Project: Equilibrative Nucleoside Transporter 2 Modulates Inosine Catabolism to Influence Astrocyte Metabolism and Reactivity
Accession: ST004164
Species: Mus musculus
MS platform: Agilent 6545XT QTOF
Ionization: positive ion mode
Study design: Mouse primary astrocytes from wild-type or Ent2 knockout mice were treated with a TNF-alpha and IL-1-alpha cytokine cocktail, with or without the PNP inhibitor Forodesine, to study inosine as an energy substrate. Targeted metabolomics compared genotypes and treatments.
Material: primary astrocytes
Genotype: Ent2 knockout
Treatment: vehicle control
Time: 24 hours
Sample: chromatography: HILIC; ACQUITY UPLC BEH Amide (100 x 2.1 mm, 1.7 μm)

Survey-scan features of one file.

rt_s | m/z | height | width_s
193 | 139.051 | 5.3e2 | 9
193 | 229.082 | 3.5e2 | 3
194 | 75.092 | 7.4e2 | 12
194 | 55.054 | 5.1e2 | 10
194 | 100.040 | 4.8e2 | 6
194 | 186.196 | 2.9e2 | 3
194 | 214.154 | 8.0e2 | 2
194 | 169.096 | 4.8e2 | 4
195 | 298.813 | 1.2e3 | 2
195 | 316.785 | 1.1e3 | 2
195 | 372.751 | 1.0e3 | 2
196 | 414.761 | 1.0e3 | 2
196 | 608.717 | 1.6e3 | 2
196 | 510.741 | 1.5e3 | 2
196 | 428.794 | 1.3e3 | 3
196 | 610.714 | 1.1e3 | 2
196 | 180.872 | 9.4e2 | 4
196 | 430.793 | 6.1e2 | 2
197 | 374.827 | 1.5e3 | 5
197 | 706.693 | 1.3e3 | 3
197 | 708.690 | 1.1e3 | 3
197 | 624.748 | 9.5e2 | 3
197 | 528.769 | 7.7e2 | 2
197 | 722.724 | 7.6e2 | 3
197 | 316.919 | 6.6e2 | 3
197 | 756.679 | 6.2e2 | 2
197 | 626.746 | 5.7e2 | 2
197 | 906.630 | 5.2e2 | 2
197 | 218.942 | 4.2e2 | 2
197 | 472.804 | 1.6e3 | 4
197 | 804.670 | 1.5e3 | 3
197 | 904.642 | 1.0e3 | 2
197 | 292.882 | 8.5e2 | 4
197 | 902.646 | 7.8e2 | 3
197 | 785.700 | 6.3e2 | 3
197 | 1001.623 | 5.6e2 | 2
197 | 724.723 | 5.2e2 | 3
197 | 757.678 | 4.9e2 | 2
197 | 854.655 | 4.5e2 | 3
197 | 1004.610 | 3.8e2 | 2
198 | 584.813 | 1.3e3 | 5
198 | 1100.595 | 1.2e3 | 4
198 | 1098.600 | 9.5e2 | 3
198 | 768.728 | 9.2e2 | 5
198 | 883.678 | 6.7e2 | 3
198 | 1002.618 | 6.4e2 | 3
198 | 488.834 | 6.0e2 | 5
198 | 784.701 | 5.8e2 | 2
198 | 736.713 | 5.1e2 | 3
198 | 572.779 | 5.1e2 | 4
198 | 786.699 | 5.1e2 | 3
198 | 1000.623 | 5.0e2 | 3
198 | 952.633 | 4.8e2 | 2
198 | 755.681 | 4.2e2 | 2
198 | 388.860 | 4.1e2 | 4
198 | 194.905 | 4.1e2 | 3
198 | 735.714 | 3.6e2 | 2
198 | 833.690 | 3.5e2 | 2
198 | 964.682 | 9.8e2 | 5
198 | 932.666 | 6.6e2 | 4
198 | 586.811 | 6.4e2 | 5
198 | 866.706 | 6.3e2 | 6
198 | 834.688 | 4.9e2 | 4
198 | 814.722 | 4.5e2 | 4
198 | 981.654 | 4.4e2 | 4
198 | 815.720 | 3.9e2 | 3
198 | 931.669 | 3.6e2 | 2
198 | 911.701 | 3.6e2 | 4
198 | 1079.631 | 3.2e2 | 2
199 | 1058.665 | 1.5e3 | 8
199 | 1062.657 | 7.2e2 | 6
199 | 982.652 | 5.3e2 | 2
199 | 1198.573 | 4.5e2 | 4
199 | 1258.609 | 3.6e2 | 6
199 | 629.824 | 1.5e3 | 22
199 | 1254.617 | 5.2e2 | 9
199 | 1010.675 | 4.1e2 | 8
199 | 1128.621 | 4.1e2 | 3
199 | 434.867 | 3.6e2 | 20
199 | 1031.642 | 2.8e2 | 2
200 | 1156.642 | 1.5e3 | 7
200 | 912.699 | 5.6e2 | 6
200 | 631.823 | 4.3e2 | 17
200 | 1354.591 | 2.9e2 | 6
200 | 826.773 | 8.7e2 | 21
200 | 1256.615 | 5.8e2 | 10
201 | 238.914 | 7.8e2 | 20
201 | 1452.568 | 3.7e2 | 6
201 | 1108.651 | 3.3e2 | 6
201 | 140.937 | 4.3e2 | 11
202 | 725.802 | 9.0e2 | 21
203 | 336.890 | 1.4e3 | 23
204 | 1118.705 | 1.2e3 | 21
204 | 1116.706 | 1.1e3 | 20
204 | 632.818 | 3.2e2 | 10
204 | 1314.655 | 2.8e2 | 4
204 | 924.750 | 9.7e2 | 21
204 | 1022.726 | 5.9e2 | 21
205 | 1218.680 | 2.6e2 | 10
205 | 1120.703 | 5.5e2 | 20
206 | 1119.705 | 4.3e2 | 19
206 | 1021.730 | 4.1e2 | 20
207 | 1117.706 | 5.8e2 | 20
207 | 1137.669 | 3.6e2 | 4
207 | 1167.692 | 3.1e2 | 12
209 | 1138.671 | 3.1e2 | 6
209 | 1215.683 | 4.1e2 | 17
209 | 1166.693 | 3.6e2 | 14
210 | 1412.633 | 3.3e2 | 15
210 | 1216.681 | 7.2e2 | 19
211 | 1019.731 | 6.1e2 | 21
212 | 1217.681 | 3.1e2 | 9
212 | 1314.657 | 3.0e2 | 7
217 | 1214.682 | 5.4e2 | 20
221 | 807.805 | 3.0e2 | 3
222 | 1002.755 | 7.4e2 | 4
222 | 906.777 | 7.3e2 | 5
222 | 1102.731 | 4.5e2 | 4
222 | 904.779 | 1.0e3 | 5
222 | 808.801 | 8.2e2 | 5
222 | 1004.754 | 5.2e2 | 4
223 | 710.825 | 8.5e2 | 4
223 | 1100.731 | 4.4e2 | 4
223 | 614.847 | 3.7e2 | 4
223 | 790.828 | 1.5e3 | 3
223 | 986.782 | 5.6e2 | 3
223 | 890.803 | 3.9e2 | 3
224 | 692.853 | 1.6e3 | 2
224 | 596.874 | 1.3e3 | 2
224 | 498.898 | 1.3e3 | 1
224 | 220.941 | 1.1e3 | 3
224 | 160.901 | 1.4e3 | 2
226 | 1023.998 | 3.5e2 | 3
226 | 892.005 | 3.9e2 | 2
227 | 1089.025 | 1.1e3 | 3
227 | 1253.029 | 3.1e2 | 2
227 | 1171.028 | 9.3e2 | 3
227 | 974.008 | 3.5e2 | 2
228 | 1022.997 | 1.2e3 | 4
228 | 948.980 | 1.1e3 | 3
228 | 1104.999 | 7.9e2 | 4
228 | 1030.982 | 4.7e2 | 3
228 | 1112.986 | 3.9e2 | 3
228 | 718.947 | 1.5e3 | 2
228 | 874.965 | 1.4e3 | 2
228 | 882.953 | 1.3e3 | 2
228 | 866.979 | 1.2e3 | 3
228 | 964.955 | 1.1e3 | 2
228 | 890.939 | 9.5e2 | 2
228 | 898.926 | 9.0e2 | 2
228 | 374.962 | 7.4e2 | 3
229 | 644.930 | 1.4e3 | 3
229 | 734.921 | 1.3e3 | 2
229 | 726.934 | 1.3e3 | 2
229 | 816.923 | 1.0e3 | 2
229 | 808.936 | 9.9e2 | 2
229 | 742.907 | 9.8e2 | 2
229 | 832.897 | 6.2e2 | 2
229 | 824.910 | 6.1e2 | 2
229 | 562.928 | 1.5e3 | 3
229 | 382.948 | 1.5e3 | 3
229 | 480.925 | 1.4e3 | 3
229 | 652.918 | 1.3e3 | 3
229 | 578.903 | 1.0e3 | 3
229 | 390.936 | 1.0e3 | 3
229 | 660.905 | 9.0e2 | 2
229 | 750.895 | 8.8e2 | 2
229 | 758.881 | 8.1e2 | 2
229 | 668.891 | 7.7e2 | 3
229 | 676.879 | 7.1e2 | 2
229 | 684.866 | 5.6e2 | 2
229 | 512.931 | 4.6e2 | 2
229 | 204.967 | 4.1e2 | 2
230 | 78.956 | 1.4e3 | 5
230 | 488.912 | 1.4e3 | 3
230 | 234.917 | 1.3e3 | 4
230 | 496.899 | 9.8e2 | 3
230 | 586.889 | 9.2e2 | 3
230 | 414.896 | 9.1e2 | 3
230 | 398.922 | 8.5e2 | 3
230 | 512.873 | 8.3e2 | 3
230 | 594.876 | 7.9e2 | 3
230 | 266.922 | 6.7e2 | 4
230 | 220.941 | 6.6e2 | 3
230 | 774.855 | 5.8e2 | 2
230 | 446.902 | 5.7e2 | 3
230 | 528.905 | 5.7e2 | 3
230 | 430.928 | 5.6e2 | 3
230 | 692.853 | 5.4e2 | 3
230 | 602.863 | 5.2e2 | 3
230 | 406.909 | 5.2e2 | 3
230 | 242.962 | 4.9e2 | 3
230 | 626.823 | 4.6e2 | 3
230 | 708.827 | 3.9e2 | 2
230 | 146.926 | 1.2e3 | 6
230 | 332.894 | 1.2e3 | 4
230 | 544.879 | 5.6e2 | 2
230 | 326.906 | 5.4e2 | 3
230 | 610.850 | 5.0e2 | 2
230 | 318.918 | 4.9e2 | 2
230 | 84.964 | 4.8e2 | 5
230 | 520.860 | 4.6e2 | 2
230 | 618.837 | 3.5e2 | 2
231 | 340.881 | 1.1e3 | 5
231 | 504.886 | 8.3e2 | 3
231 | 430.871 | 7.8e2 | 4
231 | 462.875 | 6.3e2 | 3
231 | 470.863 | 4.6e2 | 2
231 | 544.820 | 4.2e2 | 3
231 | 422.883 | 4.1e2 | 2
231 | 568.839 | 3.6e2 | 2
231 | 364.899 | 3.5e2 | 3
231 | 348.925 | 3.4e2 | 2
231 | 348.868 | 1.3e3 | 5
231 | 528.847 | 7.2e2 | 4
231 | 446.844 | 6.6e2 | 4
231 | 282.896 | 5.5e2 | 5
231 | 274.909 | 3.6e2 | 2
231 | 536.834 | 2.7e2 | 2
231 | 552.808 | 2.5e2 | 2
232 | 296.065 | 8.0e2 | 2
232 | 250.891 | 6.8e2 | 7
232 | 388.860 | 5.5e2 | 4
232 | 290.883 | 5.5e2 | 7
232 | 470.806 | 3.7e2 | 2
232 | 298.870 | 3.5e2 | 3
232 | 502.811 | 3.3e2 | 3
232 | 463.317 | 2.8e2 | 2
232 | 486.779 | 4.2e2 | 4
232 | 486.837 | 4.1e2 | 3
232 | 356.855 | 4.0e2 | 3
232 | 420.807 | 3.3e2 | 3
233 | 364.842 | 1.1e3 | 6
233 | 96.928 | 6.9e2 | 6
233 | 372.829 | 4.8e2 | 7
233 | 404.834 | 4.5e2 | 4
233 | 306.857 | 1.0e3 | 7
233 | 380.816 | 7.3e2 | 6
233 | 462.819 | 4.1e2 | 3
233 | 494.766 | 3.1e2 | 2
234 | 428.796 | 5.1e2 | 4
234 | 510.740 | 4.3e2 | 6
234 | 266.865 | 1.3e3 | 7
234 | 322.831 | 1.2e3 | 9
234 | 406.775 | 3.5e2 | 6
234 | 284.838 | 3.2e2 | 6
235 | 388.802 | 8.5e2 | 8
235 | 444.769 | 5.0e2 | 7
235 | 526.714 | 4.9e2 | 6
235 | 282.839 | 1.3e3 | 9
235 | 460.742 | 5.0e2 | 8
236 | 404.777 | 1.0e3 | 11
236 | 162.113 | 5.7e2 | 11
237 | 420.751 | 8.1e2 | 12
237 | 338.805 | 1.1e3 | 11
237 | 422.749 | 2.9e2 | 5
238 | 241.154 | 4.7e2 | 5
238 | 109.076 | 3.8e2 | 5
238 | 476.717 | 3.0e2 | 5
239 | 207.015 | 4.4e2 | 5
240 | 85.028 | 5.5e2 | 5
240 | 96.068 | 5.1e2 | 7
240 | 222.988 | 4.1e2 | 5
240 | 99.099 | 3.7e2 | 9
240 | 260.944 | 3.1e2 | 3
240 | 159.168 | 2.8e2 | 4
240 | 228.995 | 2.6e2 | 4
240 | 56.049 | 1.3e3 | 5
240 | 191.040 | 3.9e2 | 5
240 | 261.174 | 3.2e2 | 6
241 | 156.102 | 6.7e2 | 4
241 | 244.969 | 5.5e2 | 6
241 | 366.907 | 3.6e2 | 4
241 | 134.027 | 7.1e2 | 6
241 | 170.092 | 6.2e2 | 6
241 | 147.077 | 4.7e2 | 3
241 | 101.071 | 4.7e2 | 5
241 | 104.071 | 3.7e2 | 3
242 | 136.062 | 1.2e3 | 6
242 | 88.022 | 4.6e2 | 6
242 | 98.975 | 3.6e2 | 5
242 | 274.150 | 3.4e2 | 3
242 | 186.197 | 3.3e2 | 10
242 | 90.055 | 2.9e2 | 5
242 | 69.034 | 4.2e2 | 4
243 | 422.749 | 2.9e2 | 2
243 | 204.226 | 4.2e2 | 14
244 | 101.060 | 1.1e3 | 7
244 | 286.212 | 5.4e2 | 10
246 | 426.112 | 9.9e2 | 7
247 | 230.922 | 1.6e3 | 6
247 | 240.100 | 1.1e3 | 6
247 | 80.974 | 8.3e2 | 6
247 | 252.904 | 6.6e2 | 6
247 | 561.153 | 6.0e2 | 4
247 | 306.088 | 5.7e2 | 6
247 | 387.123 | 3.9e2 | 6
247 | 383.069 | 3.8e2 | 4
247 | 199.036 | 1.6e3 | 6
247 | 794.296 | 1.3e3 | 4
247 | 214.948 | 1.1e3 | 7
247 | 522.201 | 6.1e2 | 4
247 | 71.073 | 5.6e2 | 5
247 | 545.180 | 4.6e2 | 4
247 | 657.141 | 3.9e2 | 3
247 | 60.081 | 3.7e2 | 5
247 | 340.966 | 3.3e2 | 3
247 | 344.072 | 3.0e2 | 3
247 | 352.859 | 2.7e2 | 3
248 | 399.043 | 1.5e3 | 6
248 | 262.103 | 5.9e2 | 5
248 | 207.206 | 5.3e2 | 3
248 | 268.878 | 4.6e2 | 5
248 | 403.134 | 1.1e3 | 5
248 | 336.087 | 9.7e2 | 6
248 | 441.089 | 6.2e2 | 7
250 | 470.246 | 2.5e2 | 3
251 | 269.233 | 5.5e2 | 19
251 | 370.216 | 8.9e2 | 9
252 | 244.901 | 6.8e2 | 4
252 | 100.075 | 6.3e2 | 6
252 | 186.197 | 3.6e2 | 22
252 | 276.191 | 1.2e3 | 5
252 | 102.091 | 5.6e2 | 6
252 | 429.240 | 4.0e2 | 10
253 | 228.927 | 6.4e2 | 3
253 | 55.054 | 5.6e2 | 14
253 | 437.302 | 5.0e2 | 9
253 | 82.914 | 3.7e2 | 10
253 | 162.113 | 3.6e2 | 4
253 | 56.049 | 3.9e2 | 9
254 | 375.098 | 3.9e2 | 10
254 | 140.126 | 3.0e2 | 11
254 | 253.202 | 2.9e2 | 4
254 | 111.076 | 2.7e2 | 6
254 | 121.064 | 3.4e2 | 2
255 | 261.054 | 5.1e2 | 3
255 | 138.066 | 3.7e2 | 17
255 | 210.196 | 3.7e2 | 11
255 | 578.062 | 4.3e2 | 4
255 | 91.054 | 2.7e2 | 5
256 | 124.087 | 8.5e2 | 19
256 | 560.090 | 8.0e2 | 4
256 | 195.003 | 7.4e2 | 6
256 | 96.081 | 7.2e2 | 67
256 | 276.000 | 6.4e2 | 5
256 | 238.044 | 4.9e2 | 4
256 | 556.217 | 4.1e2 | 5
256 | 149.024 | 2.7e2 | 5
256 | 291.974 | 8.5e2 | 6
256 | 252.904 | 3.5e2 | 4
257 | 332.145 | 4.6e2 | 3
257 | 125.071 | 2.8e2 | 6
257 | 465.333 | 2.6e2 | 4
257 | 128.126 | 6.4e2 | 74
257 | 82.053 | 3.7e2 | 5
258 | 130.142 | 1.4e3 | 74
258 | 202.180 | 4.3e2 | 12
258 | 169.133 | 4.0e2 | 4
258 | 223.977 | 3.3e2 | 4
258 | 476.716 | 3.2e2 | 8
258 | 356.777 | 2.8e2 | 4
259 | 298.813 | 1.1e3 | 36
259 | 81.071 | 3.6e2 | 10
259 | 322.107 | 5.9e2 | 4
259 | 97.065 | 3.9e2 | 9
259 | 176.037 | 3.4e2 | 4
259 | 460.743 | 2.4e2 | 2
260 | 405.208 | 1.2e3 | 6
260 | 172.181 | 9.0e2 | 72
260 | 314.786 | 4.7e2 | 30
261 | 370.752 | 3.9e2 | 16
261 | 422.749 | 2.8e2 | 7
262 | 588.189 | 5.0e2 | 5
263 | 436.724 | 6.6e2 | 14
263 | 438.722 | 3.2e2 | 4
264 | 365.105 | 3.5e2 | 3
264 | 266.864 | 3.0e2 | 4
264 | 381.079 | 1.4e3 | 4
265 | 110.096 | 1.2e3 | 59
265 | 204.226 | 4.9e2 | 57
265 | 354.779 | 7.2e2 | 34
266 | 225.206 | 5.4e2 | 19
266 | 111.079 | 4.4e2 | 7
266 | 125.071 | 3.8e2 | 9
267 | 91.054 | 3.1e2 | 7
267 | 113.115 | 8.7e2 | 24
268 | 165.054 | 4.0e2 | 18
268 | 213.208 | 2.7e2 | 6
269 | 258.181 | 1.1e3 | 7
269 | 290.134 | 8.1e2 | 3
269 | 88.039 | 4.1e2 | 2
269 | 77.038 | 3.3e2 | 5
269 | 99.044 | 3.3e2 | 11
269 | 348.068 | 1.3e3 | 3
269 | 262.129 | 1.3e3 | 4
269 | 499.010 | 9.6e2 | 3
269 | 219.026 | 8.7e2 | 3
269 | 483.037 | 8.7e2 | 3
269 | 294.057 | 7.3e2 | 3
